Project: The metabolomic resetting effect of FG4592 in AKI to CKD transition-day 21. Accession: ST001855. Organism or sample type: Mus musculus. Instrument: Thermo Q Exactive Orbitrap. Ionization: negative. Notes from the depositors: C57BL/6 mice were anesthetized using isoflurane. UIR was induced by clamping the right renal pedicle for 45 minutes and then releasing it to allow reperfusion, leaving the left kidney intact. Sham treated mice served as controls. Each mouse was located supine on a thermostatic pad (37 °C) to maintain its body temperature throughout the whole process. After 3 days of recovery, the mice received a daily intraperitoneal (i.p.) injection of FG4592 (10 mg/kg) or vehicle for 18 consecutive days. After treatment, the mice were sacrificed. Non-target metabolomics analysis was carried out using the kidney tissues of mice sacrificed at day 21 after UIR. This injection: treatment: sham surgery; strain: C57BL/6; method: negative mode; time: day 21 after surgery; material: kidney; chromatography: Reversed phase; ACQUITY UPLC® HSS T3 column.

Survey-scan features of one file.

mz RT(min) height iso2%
89.023 4.41 3.4e6 -
111.019 4.41 8.1e5 -
111.019 4.52 7.8e5 -
89.023 4.63 3.2e6 -
128.034 4.63 2.0e6 -
103.039 4.63 1.9e6 -
130.086 4.63 1.3e6 -
101.023 4.63 8.6e5 -
103.039 4.64 1.8e6 -
89.023 4.69 3.4e6 -
89.023 4.72 2.9e6 -
101.023 4.76 8.0e5 -
128.034 4.77 1.9e6 -
369.099 4.84 1.1e6 4
130.086 4.85 1.2e6 -
128.034 4.91 2.0e6 -
89.023 4.96 2.9e6 -
103.039 4.99 1.9e6 -
158.081 5.06 1.3e6 -
103.039 5.07 1.9e6 -
134.046 5.08 8.1e5 -
130.086 5.10 1.3e6 -
220.918 5.10 9.3e5 95
267.074 5.11 1.8e7 1
130.086 5.13 1.3e6 -
156.065 5.16 7.6e5 -
128.034 5.17 1.9e6 -
101.023 5.17 8.4e5 -
103.039 5.18 1.9e6 -
282.085 5.18 8.6e5 -
89.023 5.19 3.3e6 -
111.019 5.19 8.2e5 -
130.086 5.20 1.3e6 -
101.023 5.21 8.9e5 -
164.890 5.24 7.2e5 -
158.081 5.24 1.1e6 -
172.957 5.25 6.1e5 -
116.906 5.31 3.4e6 99
160.896 5.31 2.5e6 99
120.900 5.31 1.0e6 -
164.890 5.31 8.5e5 -
283.069 5.32 2.0e6 -
101.023 5.32 8.5e5 -
188.092 5.36 1.1e6 -
383.115 5.38 6.4e5 -
252.088 5.41 8.5e5 -
194.905 5.44 9.0e5 -
164.071 5.45 3.6e7 -
165.039 5.45 1.2e6 -
147.044 5.45 9.8e5 -
202.054 5.47 6.0e5 4
220.065 5.48 5.5e6 4
103.039 5.48 2.3e6 -
128.034 5.48 2.1e6 -
129.054 5.48 7.1e5 -
283.069 5.48 5.8e6 -
101.023 5.48 8.7e5 -
89.023 5.51 3.1e6 -
158.081 5.51 1.0e6 -
89.023 5.60 3.1e6 -
129.054 5.71 9.5e5 -
326.125 5.72 1.4e6 2
130.086 5.74 1.4e6 -
101.023 5.74 8.9e5 -
277.060 5.75 1.0e6 30
241.083 5.75 6.2e5 -
287.089 5.75 5.9e5 -
89.023 5.78 2.8e6 -
178.050 5.78 1.5e7 -
134.060 5.78 7.4e5 -
128.034 5.80 2.0e6 -
312.095 5.81 2.3e6 1
302.067 5.81 8.8e5 35
134.046 5.81 8.7e5 -
89.023 5.83 3.0e6 -
296.114 5.83 1.4e6 2
396.127 5.83 7.4e5 8
182.045 5.84 2.3e6 -
130.086 5.86 1.5e6 -
174.955 5.86 7.0e5 -
101.023 5.88 8.9e5 -
128.034 5.89 2.0e6 -
103.039 5.89 2.0e6 -
130.086 5.91 1.5e6 -
322.950 5.91 7.5e6 95
89.023 5.91 3.0e6 -
326.944 5.91 2.2e6 10
648.906 5.91 1.2e6 77
646.908 5.91 6.5e5 -
202.017 5.95 8.0e5 5
172.097 5.96 6.9e5 -
610.610 5.98 1.2e6 -
130.086 6.00 1.4e6 -
188.035 6.00 7.6e5 -
128.034 6.01 1.9e6 -
89.023 6.02 2.7e6 -
128.034 6.06 2.0e6 -
130.086 6.06 1.5e6 -
784.152 6.07 3.5e6 8
101.023 6.09 8.6e5 -
174.955 6.13 6.4e5 -
89.023 6.14 2.8e6 -
128.034 6.14 2.0e6 -
188.986 6.15 3.3e6 4
130.086 6.21 1.5e6 -
203.082 6.29 2.1e7 -
202.108 6.29 1.1e7 1
165.039 6.29 1.1e6 -
89.023 6.30 3.2e6 -
103.039 6.30 2.0e6 -
184.097 6.32 2.4e6 1
192.066 6.33 3.5e6 -
89.023 6.37 3.0e6 -
130.086 6.40 1.5e6 -
103.039 6.43 2.1e6 -
198.032 6.44 2.9e7 32
181.005 6.44 7.0e5 30
540.114 6.44 6.5e5 -
130.086 6.46 1.5e6 -
206.082 6.49 1.4e6 -
164.071 6.49 5.8e5 -
455.098 6.55 8.5e5 3
172.990 6.56 3.6e6 5
128.034 6.56 2.1e6 -
89.023 6.57 2.8e6 -
89.023 6.62 2.8e6 -
89.023 6.63 2.8e6 -
130.086 6.66 1.5e6 -
103.039 6.68 2.0e6 -
103.039 6.78 2.2e6 -
218.082 6.79 8.7e5 -
172.097 6.79 8.3e5 -
236.093 6.80 4.2e6 1
128.034 6.80 2.1e6 -
130.086 6.80 1.6e6 -
89.023 6.81 2.8e6 -
404.193 6.81 8.5e5 3
232.918 6.84 1.9e6 95
172.097 6.85 3.0e6 -
231.077 6.86 8.7e5 -
89.023 6.89 2.5e6 -
89.023 6.94 2.7e6 -
144.044 6.98 6.1e5 -
89.023 7.00 2.7e6 -
116.070 7.01 5.9e5 -
212.002 7.05 1.9e6 5
130.086 7.06 1.7e6 -
89.023 7.14 2.8e6 -
215.002 7.14 1.3e6 5
206.082 7.23 8.3e5 -
240.043 7.26 1.3e6 30
128.034 7.28 2.2e6 -
89.023 7.33 2.7e6 -
103.039 7.33 2.1e6 -
342.088 7.37 1.9e6 3
332.060 7.37 6.0e5 33
89.023 7.39 2.5e6 -
116.070 7.40 6.1e5 -
130.086 7.41 1.6e6 -
89.023 7.48 2.7e6 -
242.908 7.48 8.8e5 -
116.927 7.48 8.0e5 -
240.911 7.48 7.3e5 -
199.996 7.48 6.3e5 -
116.070 7.48 6.0e5 -
128.034 7.49 2.4e6 -
204.066 7.50 7.3e6 -
130.086 7.53 1.7e6 -
421.138 7.56 1.6e6 4
411.109 7.56 8.8e5 31
375.132 7.56 6.8e5 -
255.089 7.56 6.2e5 -
172.039 7.64 2.4e6 -
216.124 7.65 1.3e6 -
134.894 7.76 7.2e5 -
89.023 7.77 2.7e6 -
134.893 7.84 8.5e5 -
344.948 7.85 2.4e6 -
371.967 7.85 9.4e5 97
346.945 7.87 3.0e6 47
354.977 7.87 2.8e6 98
358.970 7.87 8.1e5 10
149.993 7.87 7.1e5 -
89.023 7.89 2.6e6 -
103.039 7.90 2.1e6 -
128.034 7.92 2.2e6 -
130.086 7.95 1.7e6 -
149.993 7.98 1.4e6 -
89.023 7.99 2.6e6 -
226.874 8.03 7.4e5 92
149.993 8.06 2.0e6 -
89.023 8.12 2.7e6 -
128.034 8.12 2.4e6 -
103.039 8.12 2.2e6 -
101.023 8.12 1.1e6 -
89.023 8.15 2.6e6 -
198.113 8.16 8.7e5 -
130.086 8.17 1.7e6 -
149.993 8.17 2.6e6 -
101.023 8.19 1.0e6 -
